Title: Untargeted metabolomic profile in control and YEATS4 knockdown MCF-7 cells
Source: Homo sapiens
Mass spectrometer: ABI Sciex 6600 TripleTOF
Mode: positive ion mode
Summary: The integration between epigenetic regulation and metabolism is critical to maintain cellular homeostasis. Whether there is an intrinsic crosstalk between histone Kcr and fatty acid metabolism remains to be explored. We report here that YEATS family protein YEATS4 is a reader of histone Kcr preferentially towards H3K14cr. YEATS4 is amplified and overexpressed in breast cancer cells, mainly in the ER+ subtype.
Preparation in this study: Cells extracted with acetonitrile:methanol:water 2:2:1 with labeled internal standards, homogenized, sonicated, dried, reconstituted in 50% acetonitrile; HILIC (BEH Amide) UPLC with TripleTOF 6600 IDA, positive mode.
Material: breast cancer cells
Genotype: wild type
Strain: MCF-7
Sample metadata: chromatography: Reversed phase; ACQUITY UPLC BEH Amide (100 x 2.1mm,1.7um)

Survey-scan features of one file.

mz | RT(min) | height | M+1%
571.064 | 2.73 | 2.5e3 | -
604.457 | 2.73 | 2.4e3 | -
389.106 | 2.73 | 2.1e3 | -
494.081 | 2.73 | 1.8e3 | -
416.104 | 2.73 | 1.7e3 | -
758.250 | 2.73 | 1.7e3 | -
571.382 | 2.73 | 1.7e3 | -
663.483 | 2.73 | 1.6e3 | -
536.394 | 2.74 | 9.4e3 | 30
502.310 | 2.74 | 8.5e3 | -
546.377 | 2.74 | 7.5e3 | 40
390.103 | 2.74 | 5.9e3 | -
572.061 | 2.74 | 2.8e3 | 50
100.938 | 2.74 | 2.6e3 | -
629.460 | 2.74 | 2.6e3 | -
603.091 | 2.74 | 2.1e3 | -
572.325 | 2.74 | 2.0e3 | -
228.166 | 2.74 | 2.0e3 | -
609.082 | 2.74 | 1.9e3 | -
446.071 | 2.74 | 1.9e3 | -
719.087 | 2.74 | 1.8e3 | 96
734.589 | 2.74 | 1.7e3 | -
626.444 | 2.75 | 9.4e3 | 28
758.600 | 2.75 | 4.3e3 | 42
542.344 | 2.75 | 4.1e3 | 48
102.131 | 2.75 | 2.8e3 | -
487.125 | 2.75 | 2.6e3 | -
184.079 | 2.75 | 2.4e3 | -
452.332 | 2.77 | 8.7e3 | -
198.156 | 2.77 | 4.8e3 | -
339.304 | 2.77 | 3.9e3 | -
602.372 | 2.77 | 2.6e3 | -
393.303 | 2.78 | 5.5e3 | 20
600.358 | 2.78 | 5.1e3 | 41
578.442 | 2.78 | 4.4e3 | 54
497.081 | 2.78 | 3.4e3 | -
444.384 | 2.78 | 2.6e3 | 31
576.423 | 2.78 | 1.6e3 | -
1196.139 | 2.78 | 1.5e3 | -
598.411 | 2.79 | 1.4e4 | 40
442.369 | 2.79 | 2.5e3 | 34
438.314 | 2.79 | 2.5e3 | -
717.587 | 2.79 | 1.6e3 | -
316.259 | 2.80 | 2.7e3 | -
226.090 | 2.80 | 2.3e3 | -
345.233 | 2.80 | 2.3e3 | -
556.363 | 2.81 | 1.6e3 | -
398.162 | 2.81 | 1.6e3 | -
574.341 | 2.82 | 9.6e3 | 34
87.046 | 2.82 | 7.4e3 | -
478.351 | 2.82 | 4.0e3 | 35
568.361 | 2.82 | 3.7e3 | -
376.274 | 2.82 | 2.3e3 | -
494.838 | 2.82 | 1.7e3 | -
120.085 | 2.82 | 1.6e3 | -
204.130 | 2.83 | 1.1e4 | -
660.093 | 2.83 | 5.0e3 | -
454.311 | 2.83 | 4.2e3 | -
86.099 | 2.83 | 3.0e3 | -
717.091 | 2.83 | 2.9e3 | -
704.389 | 2.83 | 2.7e3 | 31
186.119 | 2.83 | 2.7e3 | -
503.317 | 2.83 | 2.6e3 | -
444.074 | 2.83 | 2.4e3 | -
649.546 | 2.83 | 2.4e3 | 43
554.309 | 2.83 | 2.0e3 | 55
539.413 | 2.83 | 2.0e3 | -
210.156 | 2.83 | 1.5e3 | -
625.544 | 2.84 | 4.5e3 | 50
414.312 | 2.84 | 3.2e3 | -
572.325 | 2.84 | 2.3e3 | -
627.559 | 2.84 | 1.9e3 | 46
318.312 | 2.84 | 1.7e3 | -
651.560 | 2.84 | 1.7e3 | 50
354.159 | 2.85 | 9.0e3 | 20
623.527 | 2.85 | 6.5e3 | 50
231.122 | 2.85 | 5.4e3 | -
388.241 | 2.85 | 5.1e3 | -
130.069 | 2.85 | 2.5e3 | 14
500.298 | 2.85 | 2.0e3 | -
602.374 | 2.85 | 1.8e3 | -
311.270 | 2.85 | 1.6e3 | -
166.078 | 2.86 | 8.8e3 | -
339.302 | 2.86 | 3.1e3 | 24
599.528 | 2.86 | 2.7e3 | 35
416.353 | 2.86 | 2.7e3 | -
144.085 | 2.87 | 5.5e3 | -
245.196 | 2.87 | 5.4e3 | 15
600.352 | 2.87 | 3.2e3 | -
504.327 | 2.87 | 1.6e3 | 28
376.207 | 2.88 | 9.7e3 | 20
287.154 | 2.88 | 5.3e3 | 16
203.146 | 2.88 | 5.1e3 | -
605.089 | 2.89 | 3.7e3 | 17
462.317 | 2.89 | 2.5e3 | 30
574.340 | 2.91 | 8.1e3 | -
470.334 | 2.91 | 6.8e3 | -
600.339 | 2.91 | 3.4e3 | -
194.088 | 2.91 | 3.3e3 | -
499.078 | 2.92 | 5.4e3 | -
715.094 | 2.92 | 5.3e3 | -
711.099 | 2.92 | 5.2e3 | 19
575.527 | 2.92 | 4.6e3 | -
501.074 | 2.92 | 4.1e3 | -
658.094 | 2.92 | 4.0e3 | -
466.312 | 2.92 | 3.5e3 | 31
662.089 | 2.92 | 3.4e3 | -
599.528 | 2.92 | 3.1e3 | 36
664.083 | 2.92 | 2.6e3 | -
656.096 | 2.92 | 2.4e3 | -
554.080 | 2.92 | 1.7e3 | -
448.073 | 2.92 | 1.6e3 | -
900.596 | 2.92 | 1.5e3 | -
263.152 | 2.93 | 2.2e3 | 16
222.088 | 2.94 | 7.5e3 | -
174.082 | 2.94 | 5.7e3 | -
400.296 | 2.94 | 5.2e3 | 18
493.397 | 2.94 | 4.3e3 | -
549.508 | 2.94 | 2.5e3 | 43
204.077 | 2.94 | 2.4e3 | -
547.493 | 2.94 | 1.6e3 | 37
164.061 | 2.96 | 3.8e3 | -
491.380 | 2.96 | 2.2e3 | 33
184.096 | 2.97 | 3.8e3 | -
487.126 | 2.97 | 3.7e3 | -
105.036 | 2.97 | 3.0e3 | -
546.308 | 2.97 | 2.2e3 | 31
223.052 | 2.97 | 2.0e3 | -
245.105 | 2.97 | 1.8e3 | -
128.074 | 2.98 | 4.0e3 | -
155.086 | 2.98 | 2.4e3 | -
576.529 | 2.98 | 1.8e3 | -
144.106 | 3.00 | 7.0e3 | -
190.114 | 3.00 | 3.9e3 | -
74.933 | 3.00 | 3.3e3 | -
478.311 | 3.00 | 2.2e3 | -
121.043 | 3.00 | 1.6e3 | -
176.043 | 3.00 | 1.6e3 | -
436.301 | 3.01 | 3.5e3 | 27
472.114 | 3.01 | 3.2e3 | 24
191.970 | 3.01 | 2.4e3 | -
224.075 | 3.01 | 2.3e3 | -
492.260 | 3.01 | 1.9e3 | -
384.144 | 3.01 | 1.6e3 | 21
313.285 | 3.01 | 1.5e3 | 27
247.154 | 3.02 | 1.5e4 | 15
188.078 | 3.02 | 6.1e3 | 11
266.099 | 3.02 | 5.5e3 | 12
476.294 | 3.02 | 5.0e3 | 24
111.058 | 3.02 | 4.4e3 | -
388.321 | 3.02 | 3.7e3 | 29
386.305 | 3.02 | 1.9e3 | 29
298.109 | 3.02 | 1.8e3 | -
123.059 | 3.03 | 6.2e3 | -
205.093 | 3.03 | 5.6e3 | -
112.054 | 3.03 | 3.5e3 | -
167.087 | 3.03 | 3.5e3 | -
174.108 | 3.03 | 2.3e3 | -
474.278 | 3.03 | 2.1e3 | -
218.100 | 3.04 | 3.6e3 | -
145.080 | 3.04 | 3.5e3 | -
210.141 | 3.04 | 2.4e3 | -
130.069 | 3.05 | 3.9e3 | -
152.062 | 3.05 | 2.5e3 | -
263.106 | 3.05 | 1.6e3 | -
144.070 | 3.08 | 1.3e4 | -
192.075 | 3.08 | 5.3e3 | -
426.278 | 3.08 | 5.2e3 | 19
231.178 | 3.08 | 4.1e3 | 18
133.036 | 3.08 | 1.9e3 | -
82.054 | 3.08 | 1.7e3 | -
124.090 | 3.09 | 1.1e4 | -
150.060 | 3.09 | 6.4e3 | 9
230.024 | 3.09 | 3.8e3 | -
146.067 | 3.09 | 3.5e3 | -
236.041 | 3.09 | 2.3e3 | -
312.031 | 3.09 | 2.1e3 | -
98.074 | 3.09 | 2.0e3 | -
271.053 | 3.09 | 1.6e3 | -
148.047 | 3.10 | 9.2e3 | -
152.075 | 3.13 | 5.3e3 | 9
286.212 | 3.13 | 2.7e3 | 19
254.127 | 3.13 | 2.2e3 | 23
249.136 | 3.14 | 1.6e3 | -
360.289 | 3.15 | 2.6e3 | 25
358.274 | 3.16 | 2.7e3 | 21
89.044 | 3.16 | 2.4e3 | -
169.139 | 3.16 | 1.7e3 | -
260.080 | 3.20 | 1.5e3 | -
297.135 | 3.21 | 3.0e3 | -
112.054 | 3.22 | 1.4e4 | -
274.212 | 3.22 | 1.1e4 | -
455.208 | 3.22 | 2.6e3 | -
228.105 | 3.22 | 2.5e3 | -
250.089 | 3.22 | 2.4e3 | -
447.244 | 3.24 | 3.4e3 | 21
469.227 | 3.24 | 1.5e3 | -
246.133 | 3.25 | 1.8e3 | -
262.991 | 3.26 | 3.1e3 | -
402.222 | 3.27 | 1.5e3 | 23
254.112 | 3.28 | 4.8e3 | 14
137.069 | 3.28 | 1.7e3 | -
302.208 | 3.28 | 1.7e3 | -
377.160 | 3.30 | 3.9e3 | 22
208.177 | 3.31 | 2.8e3 | -
107.052 | 3.31 | 2.2e3 | -
159.002 | 3.31 | 2.0e3 | -
124.028 | 3.32 | 7.3e3 | 17
317.123 | 3.33 | 1.6e4 | 13
120.084 | 3.33 | 4.5e3 | -
333.096 | 3.33 | 4.3e3 | 13
266.119 | 3.33 | 3.1e3 | -
340.201 | 3.33 | 3.0e3 | -
277.129 | 3.33 | 1.9e3 | 27
332.256 | 3.34 | 6.3e3 | 16
272.195 | 3.34 | 3.2e3 | 18
233.137 | 3.36 | 2.3e3 | -
323.003 | 3.36 | 2.0e3 | -
102.971 | 3.38 | 1.9e3 | -
302.207 | 3.39 | 6.2e3 | 18
575.149 | 3.39 | 3.5e3 | 28
201.119 | 3.39 | 3.1e3 | 12
245.068 | 3.39 | 2.6e3 | 12
357.202 | 3.39 | 1.8e3 | -
127.101 | 3.40 | 1.2e4 | 7
159.033 | 3.40 | 6.3e3 | 6
367.070 | 3.40 | 5.3e3 | 15
328.152 | 3.40 | 4.0e3 | 18
395.195 | 3.40 | 3.6e3 | 18
119.039 | 3.40 | 2.6e3 | -
330.240 | 3.40 | 2.2e3 | 22
566.289 | 3.40 | 2.0e3 | 39
404.159 | 3.40 | 2.0e3 | 25
80.051 | 3.42 | 2.9e3 | -
78.036 | 3.42 | 1.7e3 | -
110.074 | 3.42 | 1.5e3 | -
180.108 | 3.44 | 3.6e3 | -
338.981 | 3.45 | 7.4e3 | -
240.996 | 3.48 | 7.5e3 | 20
180.985 | 3.48 | 4.9e3 | -
314.104 | 3.48 | 4.3e3 | 13
129.106 | 3.48 | 3.5e3 | -
243.143 | 3.48 | 2.7e3 | -
260.967 | 3.48 | 1.5e3 | 11
442.136 | 3.49 | 2.3e3 | 21
250.034 | 3.51 | 8.1e3 | -
414.970 | 3.51 | 4.4e3 | -
157.022 | 3.51 | 4.3e3 | -
110.038 | 3.51 | 4.3e3 | -
296.161 | 3.51 | 3.6e3 | 19
627.215 | 3.51 | 3.0e3 | -
303.117 | 3.51 | 2.9e3 | 14
83.000 | 3.51 | 2.7e3 | -
141.044 | 3.51 | 1.6e3 | -
296.968 | 3.51 | 1.6e3 | -
124.028 | 3.52 | 9.0e3 | -
214.961 | 3.52 | 4.8e3 | 11
126.025 | 3.52 | 1.6e3 | -
398.992 | 3.52 | 1.6e3 | 35
146.032 | 3.55 | 8.2e3 | -
258.180 | 3.55 | 5.7e3 | 15
188.134 | 3.55 | 4.1e3 | 12
753.480 | 3.55 | 2.2e3 | 35
233.193 | 3.55 | 1.5e3 | -
170.123 | 3.56 | 1.2e4 | 11
210.118 | 3.56 | 1.2e4 | 12
524.319 | 3.56 | 6.8e3 | 26
134.031 | 3.56 | 4.7e3 | -
142.127 | 3.56 | 3.4e3 | -
88.024 | 3.56 | 2.4e3 | -
160.081 | 3.57 | 5.7e3 | -
99.982 | 3.57 | 1.8e3 | -
286.986 | 3.58 | 7.1e3 | -
223.115 | 3.58 | 2.7e3 | -
368.993 | 3.58 | 1.6e3 | -
284.109 | 3.59 | 5.0e3 | 15
86.099 | 3.59 | 2.2e3 | -
666.463 | 3.59 | 1.9e3 | 36
166.091 | 3.59 | 1.6e3 | -
272.196 | 3.60 | 1.6e4 | 18
241.008 | 3.60 | 8.4e3 | -
266.099 | 3.60 | 7.4e3 | 18
148.065 | 3.60 | 4.1e3 | -
217.091 | 3.60 | 4.0e3 | -
144.069 | 3.60 | 2.4e3 | -
269.117 | 3.60 | 2.2e3 | 14
385.289 | 3.60 | 1.9e3 | -
645.331 | 3.60 | 1.5e3 | 32
118.089 | 3.60 | 1.5e3 | -
189.014 | 3.62 | 4.9e3 | -
191.055 | 3.62 | 4.8e3 | -
235.102 | 3.62 | 4.0e3 | 13
187.034 | 3.62 | 3.8e3 | -
361.288 | 3.62 | 3.5e3 | -
463.240 | 3.62 | 2.0e3 | -
263.149 | 3.63 | 7.4e3 | -
526.334 | 3.63 | 3.3e3 | 28
496.286 | 3.63 | 3.1e3 | 27
621.328 | 3.63 | 3.0e3 | 29
347.010 | 3.64 | 9.5e3 | -
229.106 | 3.64 | 3.7e3 | -
414.350 | 3.64 | 2.5e3 | 30
100.993 | 3.64 | 2.3e3 | -
339.303 | 3.65 | 7.3e3 | 24
253.128 | 3.65 | 5.8e3 | 16
599.342 | 3.65 | 4.4e3 | 27
305.109 | 3.65 | 2.4e3 | -
581.333 | 3.65 | 1.9e3 | -
340.303 | 3.65 | 1.7e3 | -
162.081 | 3.65 | 1.7e3 | -
637.293 | 3.65 | 1.6e3 | -
307.055 | 3.66 | 5.6e3 | 15
141.014 | 3.66 | 3.5e3 | -
183.027 | 3.66 | 1.5e3 | -
119.076 | 3.68 | 1.3e4 | -
298.027 | 3.68 | 8.0e3 | 15
238.002 | 3.68 | 7.2e3 | 11
437.051 | 3.68 | 7.1e3 | 24
158.122 | 3.68 | 5.4e3 | -
328.040 | 3.68 | 4.4e3 | -
117.060 | 3.68 | 4.2e3 | -
206.088 | 3.68 | 3.7e3 | -
350.020 | 3.68 | 2.7e3 | -
456.024 | 3.68 | 2.2e3 | 37
91.056 | 3.68 | 2.1e3 | -
160.081 | 3.68 | 2.0e3 | -
281.028 | 3.68 | 1.9e3 | -
348.012 | 3.68 | 1.7e3 | 26
175.124 | 3.68 | 1.6e3 | -
225.077 | 3.69 | 1.4e4 | 13
351.197 | 3.69 | 5.0e3 | -
245.068 | 3.69 | 4.5e3 | -
328.036 | 3.69 | 3.8e3 | -
285.062 | 3.69 | 3.5e3 | -
426.009 | 3.69 | 1.8e3 | -
85.031 | 3.71 | 3.2e3 | -
498.302 | 3.71 | 1.9e3 | 21
313.283 | 3.71 | 1.7e3 | -
257.084 | 3.72 | 1.4e4 | -
124.090 | 3.72 | 1.2e4 | -
273.058 | 3.72 | 1.0e4 | -
316.998 | 3.72 | 1.0e4 | 13
245.430 | 3.72 | 5.4e3 | -
230.128 | 3.72 | 4.2e3 | 14
274.985 | 3.72 | 3.0e3 | -
301.020 | 3.72 | 2.4e3 | -
335.009 | 3.72 | 2.2e3 | -
209.085 | 3.72 | 2.1e3 | -
344.151 | 3.72 | 1.5e3 | -
144.106 | 3.72 | 1.5e3 | -
535.018 | 3.73 | 2.7e3 | 21
553.302 | 3.73 | 2.2e3 | -
609.259 | 3.73 | 1.6e3 | -
150.082 | 3.74 | 1.3e4 | -
311.269 | 3.74 | 7.4e3 | 32
302.159 | 3.74 | 6.0e3 | -
571.308 | 3.74 | 3.0e3 | -
233.158 | 3.74 | 2.6e3 | -
102.971 | 3.74 | 2.5e3 | -
639.309 | 3.74 | 2.3e3 | -
623.339 | 3.74 | 1.9e3 | -
583.348 | 3.75 | 1.2e4 | 36
601.359 | 3.75 | 6.1e3 | 36
342.074 | 3.75 | 4.8e3 | -
217.115 | 3.75 | 3.1e3 | -
83.012 | 3.75 | 3.0e3 | -
429.016 | 3.75 | 2.7e3 | -
490.205 | 3.75 | 2.0e3 | -
372.088 | 3.75 | 1.5e3 | -
282.059 | 3.76 | 1.3e4 | -
158.122 | 3.76 | 5.0e3 | -
396.192 | 3.76 | 4.5e3 | 29
229.163 | 3.76 | 4.0e3 | -
274.176 | 3.76 | 2.6e3 | -
378.180 | 3.76 | 2.1e3 | -
95.026 | 3.76 | 2.0e3 | -
328.233 | 3.76 | 1.7e3 | 36
176.043 | 3.77 | 4.0e3 | 10
599.345 | 3.77 | 3.1e3 | 33
262.128 | 3.80 | 2.1e3 | -
253.127 | 3.80 | 1.9e3 | -
573.327 | 3.81 | 3.3e3 | 28
227.195 | 3.81 | 1.9e3 | -
555.316 | 3.82 | 6.0e3 | 26
455.330 | 3.82 | 2.0e3 | 26
326.158 | 3.83 | 2.3e3 | 20
210.996 | 3.85 | 4.5e3 | 8
197.135 | 3.85 | 3.6e3 | -
399.004 | 3.85 | 2.3e3 | -
505.006 | 3.85 | 1.7e3 | -
152.075 | 3.86 | 2.8e3 | -
244.974 | 3.86 | 2.5e3 | -
368.993 | 3.86 | 2.2e3 | 14
185.087 | 3.86 | 1.9e3 | -
474.994 | 3.86 | 1.9e3 | -
286.986 | 3.87 | 1.2e4 | 9
104.110 | 3.87 | 7.2e3 | -
444.983 | 3.87 | 2.2e3 | 17
414.972 | 3.87 | 1.8e3 | -
118.089 | 3.88 | 4.3e3 | -
